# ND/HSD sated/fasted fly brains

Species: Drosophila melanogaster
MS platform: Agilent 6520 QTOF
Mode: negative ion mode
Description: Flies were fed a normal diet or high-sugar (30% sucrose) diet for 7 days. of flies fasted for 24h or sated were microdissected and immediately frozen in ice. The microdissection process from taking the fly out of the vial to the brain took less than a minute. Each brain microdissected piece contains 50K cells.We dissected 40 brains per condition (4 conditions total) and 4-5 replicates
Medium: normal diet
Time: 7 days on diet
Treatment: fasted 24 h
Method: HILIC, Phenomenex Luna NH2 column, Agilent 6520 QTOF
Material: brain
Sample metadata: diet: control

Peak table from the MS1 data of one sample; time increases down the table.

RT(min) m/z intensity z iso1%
24.32 313.904 6.8e2 - -
24.34 318.888 1.7e3 - -
24.34 455.832 1.1e3 - -
24.34 276.928 8.9e2 - -
24.35 214.917 1.3e3 - -
24.35 639.782 1.0e3 - -
24.35 658.790 8.7e2 - -
24.35 681.792 8.4e2 - -
24.35 155.060 7.9e2 - -
24.35 691.975 7.6e2 - -
24.35 212.910 7.6e2 - -
24.37 272.884 8.9e2 - -
24.37 621.827 6.9e2 - -
24.39 374.858 1.0e3 - -
24.39 291.087 7.1e2 - -
24.42 330.847 8.7e2 - -
24.42 285.047 7.0e2 - -
24.44 657.793 1.2e3 - -
24.44 197.039 9.3e2 - -
24.49 458.834 1.3e3 - -
24.49 595.794 8.1e2 - -
24.52 681.791 8.4e2 - -
24.52 502.841 8.1e2 - -
24.54 186.977 7.4e2 - -
24.55 983.998 7.0e2 - -
24.55 276.878 6.7e2 - -
24.57 554.812 8.6e2 - -
24.57 432.832 8.6e2 - -
24.57 332.885 6.7e2 - -
24.60 176.932 1.2e3 - -
24.62 374.854 8.8e2 - -
24.62 253.021 7.0e2 - -
24.64 760.766 1.3e3 - -
24.64 379.909 9.6e2 - -
24.64 233.044 8.7e2 - -
24.64 502.834 8.0e2 - -
24.64 150.939 7.9e2 - -
24.65 596.817 1.3e3 - -
24.65 640.785 8.2e2 - -
24.65 313.897 6.9e2 - -
24.69 413.825 1.2e3 - -
24.69 554.816 9.2e2 - -
24.69 543.844 8.1e2 - -
24.70 700.798 1.2e3 - -
24.70 353.859 1.0e3 - -
24.72 372.863 1.5e3 - -
24.72 330.910 1.4e3 - -
24.72 166.025 1.3e3 - -
24.72 478.837 9.1e2 - -
24.72 1030.011 8.5e2 - -
24.72 699.796 7.5e2 - -
24.72 597.824 7.0e2 - -
24.74 318.888 2.0e3 - -
24.74 259.921 1.9e3 - -
24.74 157.124 1.2e3 - -
24.74 212.914 9.9e2 - -
24.75 270.885 1.9e3 - -
24.75 596.807 1.1e3 - -
24.75 655.794 9.8e2 - -
24.75 683.789 7.9e2 - -
24.77 551.818 7.8e2 - -
24.77 276.882 7.7e2 - -
24.77 332.888 7.5e2 - -
24.77 276.926 7.0e2 - -
24.77 614.782 6.9e2 1 39
24.79 630.793 7.6e2 - -
24.80 416.871 1.5e3 - -
24.80 622.823 1.0e3 - -
24.82 254.955 8.2e2 - -
24.82 432.827 7.7e2 - -
24.82 356.846 6.6e2 - -
24.84 358.880 1.5e3 - -
24.84 339.896 9.4e2 - -
24.84 313.900 7.3e2 - -
24.85 330.903 1.5e3 - -
24.85 533.812 1.5e3 - -
24.85 501.839 1.3e3 - -
24.85 137.937 1.1e3 - -
24.85 155.062 9.1e2 - -
24.85 838.747 8.8e2 - -
24.85 364.888 7.4e2 - -
24.87 270.881 2.5e3 1 23
24.87 192.905 1.6e3 - -
24.87 354.856 1.2e3 - -
24.87 374.854 9.6e2 - -
24.87 400.860 7.5e2 - -
24.87 275.882 7.0e2 - -
24.89 254.907 1.3e3 - -
24.90 255.233 7.6e2 - -
24.90 176.981 6.6e2 - -
24.92 313.897 7.5e2 - -
24.94 390.867 1.1e3 - -
24.94 544.845 6.6e2 - -
24.97 192.902 1.6e3 - -
24.97 640.782 8.3e2 - -
24.99 252.923 1.4e3 - -
24.99 212.912 1.1e3 - -
24.99 374.858 9.0e2 - -
24.99 155.060 8.6e2 - -
24.99 94.982 6.8e2 - -
